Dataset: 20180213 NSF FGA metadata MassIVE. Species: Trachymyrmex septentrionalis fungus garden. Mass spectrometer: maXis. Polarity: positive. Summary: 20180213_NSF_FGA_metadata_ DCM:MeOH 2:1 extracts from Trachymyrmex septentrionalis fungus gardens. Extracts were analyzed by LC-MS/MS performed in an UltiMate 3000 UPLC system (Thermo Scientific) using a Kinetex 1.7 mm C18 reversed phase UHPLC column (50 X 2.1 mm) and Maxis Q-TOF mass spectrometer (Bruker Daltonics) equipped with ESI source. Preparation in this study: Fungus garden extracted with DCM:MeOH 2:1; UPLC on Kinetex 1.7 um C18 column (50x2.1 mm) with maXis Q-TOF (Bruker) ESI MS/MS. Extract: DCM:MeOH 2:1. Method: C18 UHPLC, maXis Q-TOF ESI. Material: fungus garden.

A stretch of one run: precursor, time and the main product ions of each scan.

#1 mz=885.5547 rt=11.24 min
450.2505 [4.3]
561.3792 [3.7]
575.2671 [4.0]
729.4813 [4.4]
748.5656 [5.9]
750.2762 [6.2]
772.6024 [5.7]
821.9590 [4.4]
860.9323 [9.1]
885.5491 [100.0]

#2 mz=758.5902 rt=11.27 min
155.1068 [9.8]
164.0078 [15.9]
575.4149 [17.4]
579.4658 [10.7]
621.5058 [9.3]
690.6038 [100.0]
691.5997 [45.6]
692.6067 [24.4]
756.9850 [13.8]
758.5861 [9.4]

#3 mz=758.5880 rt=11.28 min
227.0077 [7.8]
261.1826 [8.7]
324.2246 [8.2]
475.2553 [8.3]
689.0080 [8.1]
690.6027 [100.0]
690.7722 [8.4]
691.6010 [67.5]
692.6039 [18.8]
709.3638 [10.2]

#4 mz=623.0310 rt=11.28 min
227.9459 [21.5]
329.9554 [20.0]
391.9761 [26.4]
393.9648 [22.9]
415.9766 [23.2]
476.0049 [28.8]
477.9968 [20.5]
540.0097 [100.0]
558.0207 [24.1]
623.0270 [99.9]

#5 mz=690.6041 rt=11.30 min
241.1387 [9.5]
315.1823 [10.9]
413.3708 [9.3]
419.2060 [8.8]
429.3427 [8.2]
575.1026 [7.3]
575.4990 [7.0]
622.0318 [7.2]
686.7363 [7.1]
690.5972 [100.0]

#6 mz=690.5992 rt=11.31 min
142.9477 [11.5]
254.9226 [13.3]
280.2754 [18.5]
343.2025 [9.8]
648.9633 [9.1]
687.6020 [11.4]
687.6441 [10.5]
688.1245 [11.6]
689.0991 [9.4]
690.6062 [100.0]

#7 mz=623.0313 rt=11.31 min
289.9385 [14.7]
291.9369 [13.6]
352.9464 [12.7]
393.9905 [14.7]
414.9654 [12.4]
415.9717 [14.2]
475.9866 [13.9]
477.9917 [23.4]
540.0043 [100.0]
623.0332 [83.9]

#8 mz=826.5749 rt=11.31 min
236.0325 [15.9]
254.9766 [19.8]
339.2625 [15.5]
371.1477 [22.8]
625.0863 [18.5]
690.6055 [100.0]
691.6053 [39.9]
692.6281 [21.9]
823.5586 [15.0]
824.5263 [15.0]

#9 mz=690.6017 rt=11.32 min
107.0859 [9.2]
135.1108 [11.5]
155.1374 [8.8]
159.1202 [13.3]
267.1552 [11.4]
268.2997 [10.2]
449.0977 [12.8]
622.5337 [10.2]
687.5524 [17.9]
690.6003 [100.0]

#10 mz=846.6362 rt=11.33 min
207.1344 [11.8]
233.0751 [9.0]
315.0924 [8.1]
600.3738 [9.7]
675.4932 [7.0]
819.7241 [7.2]
843.5535 [10.1]
844.5365 [7.4]
844.6707 [13.2]
846.6429 [100.0]

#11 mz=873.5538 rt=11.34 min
234.9796 [12.3]
275.1128 [17.2]
509.2184 [15.5]
535.2383 [50.9]
536.2465 [37.8]
584.3108 [12.3]
594.2571 [17.7]
595.2634 [100.0]
596.2585 [39.1]
873.5598 [74.4]

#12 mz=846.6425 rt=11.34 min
162.9155 [12.1]
450.2520 [11.7]
604.4556 [17.1]
634.4146 [15.2]
643.0311 [11.6]
734.5129 [18.9]
736.9919 [12.9]
778.6581 [16.4]
782.4622 [11.7]
846.6403 [100.0]

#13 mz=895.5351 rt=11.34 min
139.1086 [9.8]
371.2237 [9.3]
525.3563 [9.3]
541.2247 [100.0]
542.2262 [56.9]
617.2313 [17.9]
618.2398 [8.8]
712.9402 [9.1]
893.0717 [11.0]
893.3041 [11.2]

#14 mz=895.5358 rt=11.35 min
226.9539 [17.5]
258.9688 [13.8]
541.2280 [100.0]
542.2242 [25.0]
543.2102 [10.1]
585.2406 [11.8]
617.2361 [19.7]
618.2382 [10.1]
618.2693 [9.5]
724.9707 [12.9]

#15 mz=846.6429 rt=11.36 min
135.1126 [15.3]
233.0686 [17.7]
490.9903 [11.3]
712.9846 [10.6]
734.4983 [9.8]
784.5131 [10.0]
844.0736 [11.3]
844.5726 [17.3]
844.6323 [12.7]
846.6490 [100.0]

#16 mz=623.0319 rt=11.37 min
331.9532 [51.5]
349.9597 [19.8]
393.9611 [23.8]
455.9861 [25.2]
475.9937 [51.1]
477.9857 [89.4]
540.0115 [70.3]
558.0296 [46.2]
619.4822 [23.8]
623.0267 [100.0]

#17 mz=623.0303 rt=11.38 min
331.9598 [18.1]
393.9705 [34.3]
455.9792 [24.7]
475.9982 [25.6]
477.9865 [22.1]
540.0010 [91.5]
553.4550 [19.6]
558.0051 [21.7]
559.0179 [18.1]
623.0372 [100.0]

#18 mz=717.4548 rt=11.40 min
147.1164 [19.4]
195.0029 [100.0]
294.1689 [14.7]
461.2091 [18.2]
553.4543 [17.5]
622.0251 [16.1]
654.3683 [14.9]
715.3611 [15.7]
715.4516 [16.1]
715.7014 [14.7]

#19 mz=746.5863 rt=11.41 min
126.0788 [8.3]
194.9977 [20.2]
299.2542 [13.6]
678.6013 [100.0]
679.6041 [39.2]
680.6042 [12.8]
743.5208 [16.0]
743.6236 [8.6]
744.1494 [15.4]
744.5165 [25.9]

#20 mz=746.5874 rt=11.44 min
195.0024 [8.3]
582.3744 [2.4]
678.6003 [100.0]
679.6072 [41.6]
679.7075 [3.1]
680.6049 [11.1]
681.6146 [2.9]
700.6009 [2.9]
743.5367 [3.8]
744.4832 [2.6]

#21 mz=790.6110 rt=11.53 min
120.9880 [8.0]
217.1477 [7.2]
420.2724 [12.1]
433.0224 [9.4]
530.9466 [7.1]
588.5516 [8.1]
718.5934 [7.6]
722.6199 [100.0]
723.6332 [55.1]
725.6248 [8.8]

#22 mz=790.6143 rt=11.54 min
301.1271 [3.4]
336.9746 [3.5]
420.2729 [24.4]
421.2843 [4.6]
470.5692 [3.4]
587.5474 [4.4]
650.4961 [3.9]
722.6321 [100.0]
723.6288 [43.8]
724.6349 [7.1]

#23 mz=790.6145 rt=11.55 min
222.9750 [2.1]
420.2683 [13.7]
420.3124 [2.1]
421.2705 [4.0]
722.6257 [100.0]
723.6332 [45.0]
724.6324 [8.3]

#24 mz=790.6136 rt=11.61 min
340.2790 [2.4]
420.2716 [17.4]
722.6257 [100.0]
723.6282 [49.5]
724.6293 [13.2]
725.6454 [2.2]

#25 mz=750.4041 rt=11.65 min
631.4168 [3.5]
694.3633 [5.2]
704.7001 [3.7]
709.3871 [100.0]
710.3851 [42.1]
711.3808 [50.5]
712.3904 [16.7]
746.6331 [7.6]
747.6288 [19.3]
748.6443 [12.8]

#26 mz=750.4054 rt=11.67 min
95.0853 [4.1]
118.0544 [4.5]
709.3773 [100.0]
710.3138 [4.2]
710.3873 [42.3]
711.3810 [46.2]
712.3884 [15.5]
746.6286 [9.4]
747.6304 [9.1]
748.6334 [6.3]

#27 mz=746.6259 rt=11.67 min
109.0990 [9.4]
194.9732 [9.7]
195.0056 [20.1]
622.4240 [8.6]
676.6014 [14.7]
678.6019 [17.5]
709.3804 [100.0]
710.3859 [13.1]
744.8431 [11.5]
746.6282 [61.0]

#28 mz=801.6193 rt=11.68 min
175.9791 [64.0]
197.0267 [61.4]
271.1296 [100.0]
345.2216 [63.1]
358.2293 [86.0]
382.1978 [61.4]
414.2024 [74.5]
667.5165 [61.4]
733.6711 [63.1]
764.1536 [77.2]

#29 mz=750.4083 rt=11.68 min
177.1486 [3.9]
352.2447 [4.4]
353.2286 [10.2]
693.3434 [3.9]
709.3803 [100.0]
710.3845 [31.0]
711.3749 [52.6]
712.3923 [10.1]
747.6241 [6.8]
748.6221 [6.7]

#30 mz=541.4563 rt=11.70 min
197.9538 [14.9]
231.0703 [11.9]
318.2768 [9.3]
320.9708 [17.1]
403.2541 [12.3]
469.2712 [10.1]
527.0872 [12.5]
527.4506 [10.3]
539.2824 [14.6]
541.4588 [100.0]

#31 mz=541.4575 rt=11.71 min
269.0006 [11.0]
302.3096 [10.0]
367.8210 [10.0]
439.0026 [10.6]
458.9337 [9.2]
475.3240 [8.3]
498.9874 [8.5]
538.4456 [8.6]
539.2195 [10.3]
541.4549 [100.0]

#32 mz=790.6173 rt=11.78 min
120.9883 [14.5]
420.2795 [35.9]
439.2649 [15.9]
497.3157 [16.1]
722.6283 [100.0]
722.6881 [15.6]
723.6276 [53.6]
724.6282 [29.2]
787.6063 [23.0]
788.8895 [13.1]

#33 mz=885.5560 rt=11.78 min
176.0710 [19.6]
523.9618 [13.8]
526.9974 [14.2]
547.2368 [52.6]
547.2939 [25.0]
606.2285 [43.8]
606.2713 [20.7]
607.2469 [100.0]
608.2889 [18.4]
609.2745 [28.0]

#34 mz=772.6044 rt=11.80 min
123.1147 [6.0]
297.1337 [5.9]
347.1793 [4.9]
486.9894 [4.9]
657.8640 [5.0]
704.6208 [100.0]
705.6224 [46.9]
706.6199 [13.0]
728.5062 [9.9]
772.6061 [4.9]

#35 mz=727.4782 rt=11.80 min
215.0384 [17.3]
261.1953 [13.9]
426.3349 [21.1]
593.4075 [17.1]
647.9204 [18.1]
685.4415 [34.7]
724.8296 [39.2]
725.1655 [26.7]
725.4205 [24.1]
727.4713 [100.0]

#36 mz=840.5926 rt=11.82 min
158.9614 [9.9]
251.1267 [8.6]
336.9933 [6.7]
362.9299 [6.9]
377.1450 [8.3]
466.8117 [11.4]
704.6108 [100.0]
705.6213 [63.2]
706.6177 [19.4]
707.6679 [8.1]

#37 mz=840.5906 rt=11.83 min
167.0374 [5.9]
602.2123 [4.0]
675.0426 [4.2]
683.0261 [4.6]
704.6182 [100.0]
705.6269 [25.5]
705.7208 [5.8]
706.6166 [16.2]
728.5776 [4.7]
837.3324 [5.7]

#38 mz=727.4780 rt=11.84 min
95.0446 [12.5]
189.0298 [13.0]
193.0862 [11.8]
310.1658 [12.3]
407.3081 [14.3]
485.0091 [13.6]
685.4345 [32.6]
724.8466 [38.3]
725.4908 [21.9]
727.4807 [100.0]

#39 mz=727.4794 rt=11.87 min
119.0844 [12.9]
159.9828 [15.1]
167.9921 [12.2]
187.1480 [15.5]
262.2392 [14.9]
265.0926 [13.6]
653.2073 [13.5]
723.5540 [13.2]
724.8350 [26.8]
727.4847 [100.0]

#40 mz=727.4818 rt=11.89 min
145.1105 [11.9]
173.1572 [10.3]
291.2296 [12.0]
444.0430 [9.2]
685.4318 [20.8]
686.4434 [8.8]
706.1519 [13.3]
724.8775 [22.8]
725.7337 [12.9]
727.4833 [100.0]

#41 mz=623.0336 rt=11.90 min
415.9777 [28.1]
455.9867 [35.7]
476.9817 [26.7]
477.9811 [45.9]
540.0085 [59.7]
541.0056 [26.6]
558.0189 [28.1]
559.0313 [29.6]
621.4220 [26.4]
623.0303 [100.0]

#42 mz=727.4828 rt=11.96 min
147.0827 [5.0]
203.0644 [5.4]
236.9905 [5.0]
256.2115 [5.0]
672.7106 [5.4]
686.4420 [10.7]
711.5870 [5.1]
724.8278 [7.0]
725.8403 [11.9]
727.4801 [100.0]

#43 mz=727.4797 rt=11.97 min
196.9421 [6.0]
223.0336 [6.6]
661.0863 [5.8]
685.4246 [9.9]
686.4243 [6.0]
724.8364 [12.8]
725.1591 [10.6]
725.5059 [11.0]
725.8423 [6.4]
727.4796 [100.0]

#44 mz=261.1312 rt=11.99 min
109.0194 [10.2]
126.9665 [4.9]
143.9714 [10.7]
183.0927 [6.6]
219.1488 [7.3]
261.1281 [100.0]

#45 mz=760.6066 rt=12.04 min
164.0082 [7.6]
195.0049 [10.0]
233.0098 [6.6]
538.0266 [7.1]
621.4827 [7.9]
692.6120 [100.0]
692.7615 [7.0]
693.6198 [55.0]
694.6213 [9.5]
704.6108 [8.0]

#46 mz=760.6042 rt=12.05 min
164.0089 [13.8]
173.0762 [10.1]
182.9978 [6.8]
579.3756 [6.9]
622.4959 [11.7]
692.6153 [100.0]
692.7863 [7.1]
693.6307 [43.0]
694.6280 [22.2]
719.4514 [12.8]

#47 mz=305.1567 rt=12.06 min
173.0947 [12.0]
229.1239 [9.0]
277.1561 [7.9]
303.1999 [5.4]
305.1587 [100.0]

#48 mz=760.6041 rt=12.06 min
140.9244 [5.3]
164.0053 [6.3]
621.4924 [11.1]
692.6149 [100.0]
693.6275 [33.7]
694.6171 [11.4]
714.5994 [8.6]
715.5957 [7.8]
719.0102 [5.6]
719.4709 [6.8]

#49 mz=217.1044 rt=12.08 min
112.0954 [10.2]
130.0652 [3.0]
131.0619 [3.5]
159.0516 [10.6]
160.1122 [8.0]
177.1349 [9.7]
188.1177 [7.6]
199.1164 [9.4]
200.1321 [9.0]
217.1028 [100.0]

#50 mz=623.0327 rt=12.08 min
393.9702 [48.5]
413.9760 [30.2]
415.9737 [21.6]
455.9841 [20.3]
477.9938 [48.7]
540.0049 [76.6]
541.0002 [16.6]
558.0212 [19.8]
621.4135 [18.8]
623.0310 [100.0]

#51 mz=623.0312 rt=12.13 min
274.9263 [12.6]
331.9734 [11.6]
333.9528 [11.7]
393.9655 [19.2]
413.9832 [22.8]
475.9984 [12.1]
477.9908 [38.2]
540.0087 [75.5]
558.0259 [29.4]
623.0275 [100.0]

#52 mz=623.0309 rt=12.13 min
329.9567 [17.1]
331.9528 [24.6]
393.9705 [34.5]
413.9767 [14.3]
455.9875 [19.6]
477.9902 [38.1]
540.0071 [100.0]
541.0098 [15.8]
558.0149 [45.4]
623.0302 [85.4]

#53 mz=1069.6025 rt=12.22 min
226.9517 [8.5]
362.9292 [3.6]
501.1007 [3.6]
694.9922 [3.5]
753.5553 [21.5]
754.5562 [8.3]
799.3521 [3.9]
802.5298 [4.4]
915.6079 [4.2]
1069.6136 [100.0]

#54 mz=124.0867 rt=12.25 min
105.0447 [5.9]
107.0693 [14.3]
124.0855 [100.0]

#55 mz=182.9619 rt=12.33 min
100.9365 [10.9]
114.9463 [14.5]
116.9716 [100.0]
117.9469 [14.2]
117.9801 [14.8]
126.9609 [19.5]
127.9694 [10.9]
136.0797 [13.6]
137.0797 [11.2]
170.0903 [14.2]

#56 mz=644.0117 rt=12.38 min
270.8722 [14.0]
301.8715 [14.5]
327.0489 [14.0]
327.2889 [14.5]
370.8840 [17.5]
540.1505 [13.4]
558.9826 [14.7]
559.6310 [13.6]
560.1164 [14.2]
644.0097 [100.0]

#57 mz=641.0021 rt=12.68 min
188.9091 [35.2]
230.8841 [42.7]
264.8734 [26.0]
318.7996 [27.2]
367.8558 [27.6]
376.8022 [30.5]
422.7961 [51.0]
427.8724 [33.5]
433.1289 [30.5]
602.0186 [100.0]

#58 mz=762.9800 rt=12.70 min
520.9105 [15.6]
539.9951 [18.0]
602.0284 [55.7]
677.9637 [100.0]
678.9783 [27.4]
695.9799 [51.1]
705.9773 [21.7]
721.9499 [78.7]
739.9686 [39.3]
740.9655 [19.5]

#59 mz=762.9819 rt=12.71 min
540.0169 [35.8]
602.0239 [86.5]
603.0313 [25.6]
622.0262 [39.1]
677.9667 [95.9]
695.9688 [75.3]
705.9825 [21.3]
721.9510 [100.0]
722.9509 [28.6]
739.9648 [62.7]

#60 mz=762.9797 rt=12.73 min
518.0099 [14.6]
541.0079 [14.6]
602.0198 [36.9]
675.9296 [14.0]
675.9758 [13.0]
677.9641 [100.0]
695.9728 [51.6]
721.9514 [62.9]
722.9686 [25.7]
739.9556 [50.7]

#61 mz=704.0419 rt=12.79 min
300.9218 [11.4]
339.9746 [15.2]
452.7936 [11.4]
477.9938 [15.7]
498.3591 [16.4]
571.3209 [14.2]
602.0169 [23.6]
622.0175 [13.5]
644.0081 [100.0]
645.0055 [23.3]

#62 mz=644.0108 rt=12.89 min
274.8074 [10.5]
457.9933 [8.4]
463.0220 [11.3]
474.7183 [10.4]
602.0193 [59.9]
603.0191 [14.1]
604.0190 [8.3]
609.5800 [10.2]
641.0026 [9.0]
644.0074 [100.0]

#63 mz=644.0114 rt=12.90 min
211.0201 [10.6]
358.9436 [9.8]
432.9992 [10.3]
461.7811 [11.8]
547.6970 [12.6]
558.9020 [10.3]
560.7713 [9.8]
602.0201 [63.0]
640.9979 [12.2]
644.0146 [100.0]

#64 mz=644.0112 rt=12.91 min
273.9268 [9.0]
318.7966 [9.6]
344.9141 [10.6]
367.7645 [10.0]
517.9922 [10.0]
539.0134 [9.5]
601.9965 [10.3]
602.0338 [17.3]
639.9675 [13.0]
644.0073 [100.0]

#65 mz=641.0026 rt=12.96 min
248.9009 [23.4]
336.8109 [40.0]
418.4832 [40.7]
455.9925 [34.5]
532.7657 [23.1]
538.9291 [29.0]
539.9860 [24.1]
602.0269 [100.0]
603.0235 [37.9]
637.9792 [31.0]

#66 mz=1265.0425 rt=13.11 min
622.0338 [9.2]
626.7516 [11.1]
628.6870 [8.9]
644.0077 [100.0]
644.1877 [12.0]
645.0104 [50.6]
812.1356 [11.8]
897.9464 [10.6]
1026.6456 [9.0]
1043.2239 [9.0]

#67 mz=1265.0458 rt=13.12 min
448.7407 [9.3]
491.1259 [8.4]
622.0457 [22.2]
643.5390 [10.1]
644.0066 [100.0]
645.0074 [16.4]
729.9302 [9.1]
801.1822 [11.3]
921.6281 [9.1]
1026.4923 [8.1]

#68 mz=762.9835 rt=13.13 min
540.0004 [17.8]
602.0429 [29.6]
677.9661 [100.0]
678.9620 [11.3]
695.9732 [50.3]
705.9780 [11.8]
721.9580 [52.5]
722.9521 [13.1]
739.9643 [16.2]
740.0066 [19.3]

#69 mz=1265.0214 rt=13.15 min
343.1784 [9.6]
538.6072 [7.4]
591.2944 [30.0]
622.0189 [7.1]
622.0553 [10.7]
644.0132 [100.0]
645.0171 [23.0]
646.0170 [8.2]
720.6309 [12.8]
1145.2554 [11.0]

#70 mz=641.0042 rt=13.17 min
95.0914 [11.5]
332.9790 [8.6]
416.9561 [9.2]
419.7343 [8.4]
456.0136 [10.4]
538.0092 [8.4]
578.7111 [8.8]
602.0241 [100.0]
603.0407 [8.5]
641.0064 [23.5]

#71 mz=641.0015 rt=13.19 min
204.9734 [11.8]
328.9945 [11.6]
435.9749 [11.5]
455.9799 [15.8]
580.6590 [11.3]
582.2855 [10.8]
602.0203 [100.0]
602.2677 [14.2]
603.0193 [22.6]
641.0027 [20.2]

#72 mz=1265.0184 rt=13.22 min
152.0527 [7.7]
167.0498 [8.3]
455.8653 [7.8]
552.6609 [9.3]
619.8137 [8.9]
622.0533 [13.3]
644.0095 [100.0]
645.0095 [41.0]
787.6965 [9.4]
1129.5029 [9.9]

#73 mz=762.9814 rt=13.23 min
140.0597 [13.8]
540.0106 [17.8]
564.0128 [13.0]
602.0212 [39.0]
677.9711 [100.0]
678.0242 [12.2]
695.9733 [35.5]
705.9890 [19.5]
721.9589 [29.6]
739.9605 [24.5]

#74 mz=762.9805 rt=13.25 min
393.9679 [28.0]
540.0057 [35.0]
602.0259 [49.5]
677.9600 [100.0]
678.9595 [25.7]
695.9694 [56.2]
705.9778 [28.9]
721.9452 [88.1]
722.9868 [20.2]
739.9461 [21.9]

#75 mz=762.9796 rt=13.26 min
520.0016 [27.5]
539.9927 [36.5]
602.0266 [41.1]
603.0297 [37.0]
675.9278 [27.5]
677.9653 [100.0]
678.9478 [25.9]
695.9859 [54.9]
721.9579 [62.8]
739.9666 [46.1]

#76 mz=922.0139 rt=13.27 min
438.9338 [83.3]
465.4284 [69.8]
577.6602 [70.8]
625.6796 [100.0]
629.3670 [88.5]
630.1268 [77.1]
671.4943 [72.9]
711.9236 [89.6]
747.9320 [88.5]
789.9918 [75.0]

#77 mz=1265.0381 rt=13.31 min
180.9319 [11.1]
251.1343 [9.7]
622.0398 [23.7]
623.0009 [9.5]
644.0123 [100.0]
645.0128 [36.4]
646.0070 [9.8]
709.9471 [7.4]
1066.2565 [7.7]
1114.1111 [9.2]

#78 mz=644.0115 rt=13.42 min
100.9771 [9.8]
296.9894 [11.6]
392.9530 [9.8]
508.7463 [11.9]
582.0216 [12.3]
602.0237 [57.3]
603.0312 [10.1]
637.9667 [10.2]
640.9868 [12.9]
644.0099 [100.0]

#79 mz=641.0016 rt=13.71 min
214.9175 [9.6]
319.0006 [9.0]
371.9637 [9.9]
393.9507 [10.6]
495.0104 [8.7]
540.0063 [16.4]
582.0390 [11.0]
602.0214 [100.0]
604.0278 [11.4]
619.9791 [19.3]

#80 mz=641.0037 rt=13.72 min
270.8869 [13.4]
353.1396 [11.9]
413.9705 [11.9]
452.7719 [15.3]
459.2148 [12.6]
525.1822 [13.1]
602.0230 [100.0]
603.0341 [49.9]
604.0432 [14.5]
640.9994 [18.2]

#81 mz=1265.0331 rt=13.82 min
140.0646 [8.8]
402.8296 [7.5]
506.7776 [7.0]
618.4297 [7.6]
644.0168 [100.0]
644.0983 [7.2]
645.0135 [12.9]
729.4640 [10.6]
869.3528 [7.5]
1166.7595 [6.7]

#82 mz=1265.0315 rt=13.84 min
252.1552 [10.9]
551.6524 [10.4]
577.8480 [6.4]
582.5874 [7.3]
605.0312 [6.6]
644.0096 [100.0]
645.0290 [18.1]
872.3168 [11.4]
1073.3754 [6.3]
1218.5842 [6.8]

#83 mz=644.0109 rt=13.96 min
412.7532 [7.9]
437.9849 [8.4]
456.9958 [7.2]
542.0106 [18.4]
558.0168 [8.7]
582.0028 [12.0]
599.9474 [7.5]
602.0262 [50.6]
604.0370 [7.7]
644.0110 [100.0]

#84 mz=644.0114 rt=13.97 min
270.0028 [14.6]
308.9769 [14.4]
310.9839 [12.4]
456.0006 [11.0]
540.0213 [21.9]
582.0272 [22.7]
602.0284 [100.0]
620.9760 [10.6]
641.0090 [14.9]
644.0046 [66.4]

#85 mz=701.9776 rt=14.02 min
543.9688 [7.7]
582.0101 [9.8]
602.0266 [16.8]
606.9528 [10.2]
623.0266 [12.4]
637.9744 [8.6]
643.8420 [5.2]
644.0134 [100.0]
645.0033 [12.7]
685.9465 [6.9]
